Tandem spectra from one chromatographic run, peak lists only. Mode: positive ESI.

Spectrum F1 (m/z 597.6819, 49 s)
++ (5-25%): 97.0267, 116.0709, 126.0586, 128.0740, 136.0647, 139.0844, 144.0655, 154.0809, 174.0936, 186.0743, 221.0890, 226.1239, 239.1068, 240.1058, 244.1382, 303.1349, 333.1875, 348.0767, 396.6808, 397.1971, 427.6980, 428.2040, 429.0440, 440.8985, 446.2055, 462.2174, 498.2208, 507.7437, 515.2554, 516.2312, 518.9186, 585.2751
+++ (25-100%): 138.0554, 395.6783, 396.1854, 405.0139

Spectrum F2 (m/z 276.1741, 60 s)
++ (5-25%): 220.0965, 221.1067, 231.0764, 231.1490, 253.0117, 257.1474, 267.8772
+++ (25-100%): 91.0513, 110.0716, 116.0699, 119.0510, 136.0752, 174.9553, 175.0816, 185.0703, 186.1297, 193.9321, 203.0833, 211.8573, 218.1064, 234.1065, 257.0996, 259.0690, 259.1413, 260.0803, 262.1099, 276.1747

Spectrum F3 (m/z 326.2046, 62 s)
+ (0-5%): 276.1662
++ (5-25%): 112.0502, 136.0636, 177.0636, 183.1462, 186.1297, 208.9494, 214.0719, 214.1262, 215.1295, 218.9001, 224.0204, 231.8692, 246.8336, 249.2517, 250.8714, 264.1276, 269.9287, 271.0933, 285.2897, 295.9055, 298.8438, 298.8901, 320.2484, 324.1611
+++ (25-100%): 211.1451, 213.1245, 326.2079

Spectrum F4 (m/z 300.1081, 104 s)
+ (0-5%): 134.8945, 136.1610, 137.8978, 223.8715, 245.2239
++ (5-25%): 119.0380, 120.0426, 135.0516, 138.0613, 147.0240, 163.0435, 164.0581, 177.0741, 178.0693, 204.0651, 238.0823, 244.1257, 247.2087, 250.8746, 257.2527, 261.1205, 262.0856, 268.8907, 284.1100, 284.8868, 289.9673, 300.1036
+++ (25-100%): 136.0621, 137.0635, 298.0980

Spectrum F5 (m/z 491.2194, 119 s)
++ (5-25%): 131.0622, 187.1486, 201.1126, 202.0981, 203.0833, 217.1352, 220.0728, 228.7363, 229.9411, 230.1586, 239.1483, 241.0899, 244.1345, 245.1144, 249.0979, 263.0711, 315.1195, 317.0780, 341.1656, 342.1799, 346.0500, 348.9864, 355.0875, 360.1208, 362.0698, 377.0566, 378.7113, 400.1623, 409.0071, 427.2292, 453.1728, 483.1454, 489.2496
+++ (25-100%): 229.1563, 488.2619, 491.2244

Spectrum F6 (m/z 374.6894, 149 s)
++ (5-25%): 111.0587, 111.0881, 121.0821, 129.1013, 136.0636, 147.0771, 167.0822, 168.0845, 184.1731, 185.0956, 197.0549, 201.0921, 207.1450, 209.1248, 215.0863, 217.0761, 227.0759, 234.0974, 245.1671, 263.1580, 312.1358, 317.8044, 331.1812, 332.0070, 340.1263, 342.1816, 354.9339, 365.6853, 368.3944, 368.7915
+++ (25-100%): 147.1122, 217.1344, 233.0941, 243.0788, 244.1647, 245.1449

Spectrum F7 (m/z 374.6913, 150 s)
++ (5-25%): 119.1487, 122.0536, 130.0668, 147.1205, 185.0920, 186.1026, 195.0773, 199.1487, 213.1330, 215.0852, 216.0903, 218.0652, 226.1494, 245.1234, 245.1465, 245.1717, 246.1747, 260.9856, 262.0952, 280.1499, 302.9907, 304.1619, 328.8365, 334.3740, 340.1311, 341.1340, 341.2130, 341.6797, 348.0730, 363.6837, 374.6929
+++ (25-100%): 167.0821, 217.1336, 233.1046, 243.0794, 244.1669

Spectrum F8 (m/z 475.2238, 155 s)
++ (5-25%): 105.0616, 123.0421, 170.0732, 171.0764, 178.0043, 184.1488, 185.1028, 194.0789, 198.0612, 219.0813, 220.0905, 229.0611, 230.1588, 231.0462, 247.0790, 254.8404, 262.9427, 263.0782, 280.9928, 297.0586, 327.1004, 331.1270, 336.1000, 346.1943, 355.2712, 368.2684, 371.1863, 410.0334, 418.7621, 419.8250, 440.8400, 441.1951, 443.1397, 464.2133, 471.2933
+++ (25-100%): 229.1557

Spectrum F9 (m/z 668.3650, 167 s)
++ (5-25%): 83.9177, 117.0522, 122.0624, 183.1543, 209.0989, 229.1245, 233.0670, 235.0785, 240.1423, 260.1092, 268.1327, 326.1709, 343.1946, 390.7770, 414.2405, 423.2275, 438.1091, 441.2518, 474.2166, 515.2689, 544.0707, 560.4498, 570.8013, 583.2656, 585.7853, 588.2940, 592.4807, 603.1251, 617.5557, 627.1463, 651.3405, 663.3607, 665.7550
+++ (25-100%): 212.1051, 229.1549, 440.2537

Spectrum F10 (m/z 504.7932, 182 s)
++ (5-25%): 101.0700, 115.0916, 133.0621, 168.9752, 197.1332, 201.1239, 211.1256, 215.1411, 226.1228, 227.1269, 230.0647, 233.1186, 264.7065, 268.0597, 304.1377, 335.1818, 337.1473, 339.1976, 340.1154, 340.1594, 344.1030, 377.4467, 396.4708, 418.7296, 427.0730, 439.1213, 450.1295, 454.9272, 468.2497, 469.2317, 488.1902, 489.1794, 492.7798, 504.7877
+++ (25-100%): 213.0856, 230.1114

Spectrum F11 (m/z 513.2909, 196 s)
++ (5-25%): 167.1204, 171.1470, 196.1179, 199.1465, 217.1370, 218.1409, 219.1592, 246.1194, 247.1149, 315.1261, 340.6952, 341.1932, 342.1806, 355.1887, 373.1761, 374.7314, 391.7133, 405.7034, 406.2244, 414.7209, 416.2304, 427.2661, 428.2987, 453.4522, 455.2768, 456.5194, 456.6596, 470.6545, 498.8647, 500.7633
+++ (25-100%): 245.1140, 414.2220

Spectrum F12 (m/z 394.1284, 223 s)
++ (5-25%): 204.1020, 227.0838, 233.0943, 234.0982, 239.1069, 240.0989, 243.0853, 244.0936, 247.1018, 251.0985, 257.1014, 261.1107, 270.0891, 274.1060, 277.0995, 292.1056, 309.1072, 312.1049, 321.1097, 331.1163, 332.1092, 333.1165, 339.1213, 341.1109, 344.1045, 348.1235, 363.1241, 364.1146, 371.1283, 376.1218, 394.1268
+++ (25-100%): 316.1136, 323.1030, 330.1106, 353.1163, 362.1195

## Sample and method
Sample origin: Propionibacterium acnes
Mass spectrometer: maXis
Preparation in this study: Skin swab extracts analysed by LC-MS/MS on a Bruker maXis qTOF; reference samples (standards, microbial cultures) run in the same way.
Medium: LB
Title: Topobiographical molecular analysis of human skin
